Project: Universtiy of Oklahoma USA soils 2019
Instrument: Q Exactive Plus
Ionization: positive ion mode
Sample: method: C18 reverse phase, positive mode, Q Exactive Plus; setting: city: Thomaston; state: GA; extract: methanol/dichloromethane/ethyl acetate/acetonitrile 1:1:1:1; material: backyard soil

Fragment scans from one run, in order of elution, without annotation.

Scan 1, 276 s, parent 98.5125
[56.9655,100]

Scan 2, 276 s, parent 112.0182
[56.9655,68] [61.0404,10] [68.0080,32] [77.0133,100] [86.0185,36] [89.0024,92] [98.0075,58]

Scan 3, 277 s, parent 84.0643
[56.0502,100] [67.0548,5]

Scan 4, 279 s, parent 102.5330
[56.9655,100] [69.9737,9] [70.0131,13] [79.0183,43] [88.0235,22]

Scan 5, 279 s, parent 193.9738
[56.9654,2] [58.0658,24] [107.0493,19] [135.0440,100]

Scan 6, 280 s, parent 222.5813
[54.0345,9] [56.9654,26] [84.9964,4] [97.9916,4] [103.0069,14] [121.0171,6] [158.9697,6] [163.0175,5] [170.0120,6] [171.9916,4] [174.9850,4] [176.9803,100] [181.9858,8] [184.0278,9] [188.0228,16] [194.9911,12] [199.9963,73] [202.0385,17]

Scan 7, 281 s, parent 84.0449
[56.0502,24] [84.0448,100]

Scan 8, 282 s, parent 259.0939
[56.9655,15] [84.9601,8] [94.1286,3] [125.9556,3] [166.1236,4] [195.0078,4] [199.9971,4] [221.9244,5] [235.9509,19] [259.0938,100]

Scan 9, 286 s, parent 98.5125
[56.9655,100]

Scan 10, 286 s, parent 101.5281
[56.9655,100] [70.0131,18] [79.0183,54] [88.0235,16]

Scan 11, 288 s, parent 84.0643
[56.0502,100] [57.0707,4] [67.0549,3] [69.0580,2]

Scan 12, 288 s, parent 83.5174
[53.9304,17] [56.0502,100] [78.1003,16]

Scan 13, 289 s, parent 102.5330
[56.9655,100] [70.0132,15] [79.0184,42] [88.0236,27]

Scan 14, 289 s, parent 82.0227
[56.9655,100] [79.0184,4] [79.8793,2]

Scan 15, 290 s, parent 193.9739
[58.0658,24] [107.0494,16] [135.0441,100]

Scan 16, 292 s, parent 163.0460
[80.9456,7] [84.9602,4] [105.0336,4] [116.9663,12] [122.0193,6] [138.0340,7] [139.9822,22] [140.0298,100] [163.0458,56]

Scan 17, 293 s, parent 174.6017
[56.9655,15] [58.9612,16] [84.9602,100] [92.9500,38] [99.9873,14] [102.9706,16] [113.9640,26] [117.9978,9] [122.0194,20] [123.0228,8] [125.9865,11] [131.9742,9] [141.9586,15] [148.0878,13] [150.0142,8] [151.0174,9] [159.9687,10] [163.0934,9]

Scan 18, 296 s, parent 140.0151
[56.9655,32] [57.9355,3] [74.0970,100] [114.0891,10] [116.9720,11]

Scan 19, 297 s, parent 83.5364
[56.0502,100] [67.3404,18]

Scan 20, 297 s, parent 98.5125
[56.9655,100]

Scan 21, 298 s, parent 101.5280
[56.9655,100] [70.0131,18] [79.0183,52] [88.0235,15]

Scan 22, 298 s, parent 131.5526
[60.9871,3] [69.0705,3] [78.9976,5] [80.9931,5] [86.0969,63] [97.0080,13] [99.0036,54] [104.0088,3] [122.0193,100]

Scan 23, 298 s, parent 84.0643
[56.0502,100] [67.0548,3]

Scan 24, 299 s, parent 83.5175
[55.0549,17] [56.0502,92] [69.7159,94] [69.7202,100] [69.8728,14] [71.1185,15]

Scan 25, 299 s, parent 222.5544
[56.9655,13] [82.9955,3] [85.0111,2] [97.9917,5] [122.0095,3] [158.9697,7] [171.9917,2] [174.9851,5] [176.9805,100] [181.9859,8] [194.9912,13] [199.9964,79]

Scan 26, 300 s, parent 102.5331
[56.9655,100] [70.0132,10] [79.0184,43] [88.0236,20]

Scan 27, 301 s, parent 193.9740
[58.0659,26] [107.0494,20] [135.0441,100] [170.9584,3] [176.0704,2]

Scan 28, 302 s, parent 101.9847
[56.9655,100] [70.0131,15] [79.0184,53] [88.0235,28]

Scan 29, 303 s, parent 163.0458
[80.9454,5] [84.9602,6] [98.9559,3] [105.0336,6] [116.9663,13] [122.0191,7] [138.0341,8] [139.9821,25] [140.0297,100] [163.0457,55]

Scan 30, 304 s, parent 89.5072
[61.0291,16] [70.0655,4] [72.0451,10] [72.0814,100]
